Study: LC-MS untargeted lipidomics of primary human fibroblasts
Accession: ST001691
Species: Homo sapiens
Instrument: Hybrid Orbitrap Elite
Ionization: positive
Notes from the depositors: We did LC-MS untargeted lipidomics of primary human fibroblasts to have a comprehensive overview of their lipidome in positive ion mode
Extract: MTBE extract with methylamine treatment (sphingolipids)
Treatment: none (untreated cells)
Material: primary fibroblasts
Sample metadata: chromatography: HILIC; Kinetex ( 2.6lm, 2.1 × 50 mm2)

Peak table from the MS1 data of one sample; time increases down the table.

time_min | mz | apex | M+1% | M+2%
1.02 | 257.190 | 9.4e3 | - | -
1.02 | 201.149 | 7.4e3 | - | -
1.02 | 367.295 | 7.1e3 | - | -
1.02 | 423.358 | 7.0e3 | - | -
1.02 | 251.000 | 6.5e3 | - | -
1.02 | 325.249 | 6.4e3 | - | -
1.03 | 339.264 | 2.4e4 | - | -
1.03 | 275.201 | 2.3e4 | - | -
1.03 | 415.353 | 2.2e4 | - | -
1.03 | 468.368 | 1.8e4 | - | -
1.03 | 387.322 | 1.7e4 | - | -
1.03 | 201.160 | 1.2e4 | - | -
1.03 | 326.378 | 1.2e4 | - | -
1.03 | 256.191 | 1.0e4 | - | -
1.03 | 240.160 | 8.6e3 | - | -
1.03 | 282.206 | 7.1e3 | - | -
1.05 | 258.207 | 1.9e4 | - | -
1.05 | 230.211 | 1.9e4 | - | -
1.05 | 422.384 | 1.6e4 | - | -
1.05 | 337.249 | 1.2e4 | - | -
1.05 | 254.175 | 1.0e4 | - | -
1.05 | 353.316 | 9.9e3 | - | -
1.05 | 436.399 | 9.7e3 | - | -
1.05 | 319.238 | 7.9e3 | - | -
1.05 | 397.270 | 6.4e3 | - | -
1.05 | 328.012 | 6.3e3 | - | -
1.05 | 273.185 | 5.6e3 | - | -
1.06 | 366.321 | 1.6e4 | - | -
1.06 | 386.301 | 1.5e4 | - | -
1.06 | 383.327 | 1.5e4 | - | -
1.06 | 368.291 | 1.4e4 | - | -
1.06 | 377.113 | 1.3e4 | - | -
1.06 | 343.259 | 1.1e4 | - | -
1.06 | 230.186 | 9.6e3 | - | -
1.06 | 200.128 | 9.3e3 | - | -
1.06 | 298.270 | 8.3e3 | - | -
1.06 | 440.358 | 6.9e3 | - | -
1.06 | 329.280 | 6.7e3 | - | -
1.06 | 415.317 | 6.4e3 | - | -
1.06 | 376.362 | 6.0e3 | - | -
1.06 | 366.264 | 5.9e3 | - | -
1.07 | 346.259 | 2.3e4 | - | -
1.07 | 313.274 | 1.8e4 | - | -
1.07 | 438.342 | 1.2e4 | - | -
1.07 | 454.352 | 1.1e4 | - | -
1.07 | 272.222 | 1.0e4 | - | -
1.07 | 234.185 | 9.1e3 | - | -
1.07 | 422.290 | 8.6e3 | - | -
1.07 | 286.958 | 8.6e3 | - | -
1.07 | 349.295 | 8.3e3 | - | -
1.07 | 414.321 | 8.0e3 | - | -
1.07 | 444.405 | 6.6e3 | - | -
1.09 | 297.254 | 1.7e4 | - | -
1.09 | 252.196 | 1.6e4 | - | -
1.09 | 270.207 | 1.6e4 | - | -
1.09 | 309.239 | 1.4e4 | - | -
1.09 | 251.190 | 1.2e4 | - | -
1.09 | 274.217 | 1.1e4 | - | -
1.09 | 372.274 | 9.8e3 | - | -
1.09 | 409.342 | 8.1e3 | - | -
1.09 | 638.555 | 7.0e3 | - | -
1.09 | 235.169 | 6.0e3 | - | -
1.10 | 375.358 | 2.1e4 | - | -
1.10 | 238.180 | 1.8e4 | - | -
1.10 | 210.170 | 1.4e4 | - | -
1.10 | 629.547 | 1.3e4 | - | -
1.10 | 316.280 | 1.2e4 | - | -
1.10 | 215.126 | 1.2e4 | - | -
1.10 | 355.259 | 1.2e4 | - | -
1.10 | 652.562 | 7.6e3 | - | -
1.10 | 266.174 | 7.3e3 | - | -
1.10 | 289.274 | 6.6e3 | - | -
1.12 | 393.322 | 2.1e4 | - | -
1.12 | 363.097 | 1.3e4 | - | -
1.12 | 636.577 | 1.3e4 | - | -
1.12 | 266.233 | 1.2e4 | - | -
1.12 | 631.562 | 1.2e4 | - | -
1.12 | 331.295 | 1.2e4 | - | -
1.12 | 608.508 | 1.1e4 | - | -
1.12 | 350.280 | 9.5e3 | - | -
1.12 | 260.186 | 8.8e3 | - | -
1.12 | 208.170 | 8.5e3 | - | -
1.12 | 429.405 | 7.9e3 | - | -
1.12 | 360.322 | 7.5e3 | - | -
1.12 | 456.332 | 7.4e3 | - | -
1.12 | 651.530 | 7.0e3 | - | -
1.12 | 759.221 | 6.8e3 | - | -
1.12 | 306.134 | 5.7e3 | - | -
1.13 | 306.279 | 2.4e4 | - | -
1.13 | 227.068 | 1.6e4 | - | -
1.13 | 266.175 | 1.1e4 | - | -
1.13 | 537.462 | 8.1e3 | - | -
1.13 | 288.228 | 6.6e3 | - | -
1.14 | 403.353 | 1.9e4 | - | -
1.14 | 275.233 | 1.6e4 | - | -
1.14 | 523.447 | 1.6e4 | - | -
1.14 | 317.280 | 1.2e4 | - | -
1.14 | 298.265 | 1.2e4 | - | -
1.14 | 346.295 | 1.1e4 | - | -
1.14 | 252.157 | 9.4e3 | - | -
1.14 | 270.243 | 9.2e3 | - | -
1.14 | 313.237 | 8.1e3 | - | -
1.14 | 400.350 | 5.9e3 | - | -
1.16 | 623.499 | 2.3e4 | 35 | -
1.16 | 389.301 | 1.9e4 | 29 | -
1.16 | 510.434 | 1.3e4 | - | -
1.16 | 303.264 | 1.2e4 | - | -
1.16 | 491.420 | 1.1e4 | - | -
1.16 | 596.544 | 1.1e4 | - | -
1.16 | 654.578 | 1.1e4 | - | -
1.16 | 653.546 | 8.3e3 | - | -
1.16 | 360.238 | 8.3e3 | - | -
1.16 | 401.264 | 8.2e3 | - | -
1.16 | 223.169 | 6.9e3 | - | -
1.16 | 345.246 | 6.1e3 | - | -
1.16 | 356.192 | 5.9e3 | - | -
1.16 | 299.233 | 5.7e3 | - | -
1.16 | 413.349 | 5.7e3 | - | -
1.16 | 570.400 | 5.5e3 | - | -
1.16 | 383.290 | 5.3e3 | - | -
1.17 | 350.217 | 2.4e4 | - | -
1.17 | 389.337 | 1.8e4 | - | -
1.17 | 327.141 | 1.7e4 | - | -
1.17 | 378.249 | 1.7e4 | - | -
1.17 | 554.489 | 1.5e4 | - | -
1.17 | 231.067 | 1.5e4 | - | -
1.17 | 388.317 | 1.4e4 | - | -
1.17 | 568.504 | 1.3e4 | - | -
1.17 | 582.520 | 1.1e4 | - | -
1.17 | 283.098 | 1.1e4 | - | -
1.17 | 394.139 | 1.1e4 | - | -
1.17 | 241.191 | 1.1e4 | - | -
1.17 | 323.289 | 9.8e3 | - | -
1.17 | 227.139 | 9.5e3 | - | -
1.17 | 234.222 | 9.1e3 | - | -
1.17 | 366.225 | 8.6e3 | - | -
1.17 | 621.484 | 8.5e3 | - | -
1.17 | 906.260 | 7.4e3 | - | -
1.17 | 665.627 | 6.4e3 | - | -
1.18 | 322.186 | 2.1e4 | - | -
1.18 | 285.217 | 1.5e4 | - | -
1.18 | 242.175 | 1.3e4 | - | -
1.18 | 201.142 | 1.2e4 | - | -
1.18 | 422.170 | 1.0e4 | - | -
1.18 | 553.468 | 1.0e4 | - | -
1.18 | 477.404 | 1.0e4 | - | -
1.18 | 274.213 | 8.3e3 | - | -
1.18 | 366.288 | 5.4e3 | - | -
1.18 | 640.497 | 5.2e3 | - | -
1.20 | 625.515 | 2.4e4 | 48 | -
1.20 | 261.217 | 1.9e4 | - | -
1.20 | 289.249 | 1.5e4 | - | -
1.20 | 417.369 | 1.4e4 | - | -
1.20 | 238.141 | 1.2e4 | - | -
1.20 | 429.332 | 1.1e4 | - | -
1.20 | 525.426 | 1.0e4 | 52 | -
1.20 | 431.348 | 9.1e3 | - | -
1.20 | 417.332 | 8.9e3 | - | -
1.20 | 233.226 | 7.5e3 | - | -
1.20 | 306.243 | 7.3e3 | - | -
1.21 | 352.246 | 1.9e4 | - | -
1.21 | 259.152 | 1.3e4 | - | -
1.21 | 670.573 | 1.2e4 | - | -
1.21 | 449.373 | 1.2e4 | - | -
1.21 | 523.410 | 9.5e3 | - | -
1.21 | 213.196 | 9.4e3 | - | -
1.21 | 477.368 | 7.7e3 | - | -
1.21 | 463.389 | 7.4e3 | - | -
1.21 | 569.471 | 6.0e3 | - | -
1.21 | 260.197 | 5.7e3 | - | -
1.21 | 228.232 | 5.5e3 | - | -
1.23 | 540.473 | 2.1e4 | 37 | -
1.23 | 525.437 | 2.0e4 | - | -
1.23 | 526.457 | 1.3e4 | - | -
1.23 | 380.123 | 1.3e4 | - | -
1.23 | 390.333 | 1.2e4 | - | -
1.23 | 511.421 | 1.1e4 | - | -
1.23 | 353.316 | 9.9e3 | - | -
1.23 | 224.126 | 6.4e3 | - | -
1.23 | 269.211 | 6.3e3 | - | -
1.23 | 430.352 | 6.1e3 | - | -
1.23 | 824.770 | 5.7e3 | - | -
1.24 | 354.311 | 2.5e4 | 29 | -
1.24 | 363.275 | 1.8e4 | - | -
1.24 | 765.655 | 9.7e3 | - | -
1.24 | 322.214 | 8.1e3 | - | -
1.24 | 254.196 | 7.4e3 | - | -
1.24 | 356.279 | 6.8e3 | - | -
1.24 | 408.155 | 6.7e3 | - | -
1.24 | 808.739 | 6.4e3 | - | -
1.24 | 684.588 | 5.9e3 | - | -
1.25 | 326.254 | 2.4e4 | - | -
1.25 | 512.442 | 2.3e4 | 31 | -
1.25 | 498.426 | 1.7e4 | - | -
1.25 | 568.468 | 1.6e4 | - | -
1.25 | 317.113 | 1.4e4 | - | -
1.25 | 419.384 | 1.3e4 | - | -
1.25 | 708.635 | 1.3e4 | - | -
1.25 | 527.442 | 1.2e4 | - | -
1.25 | 210.149 | 1.2e4 | - | -
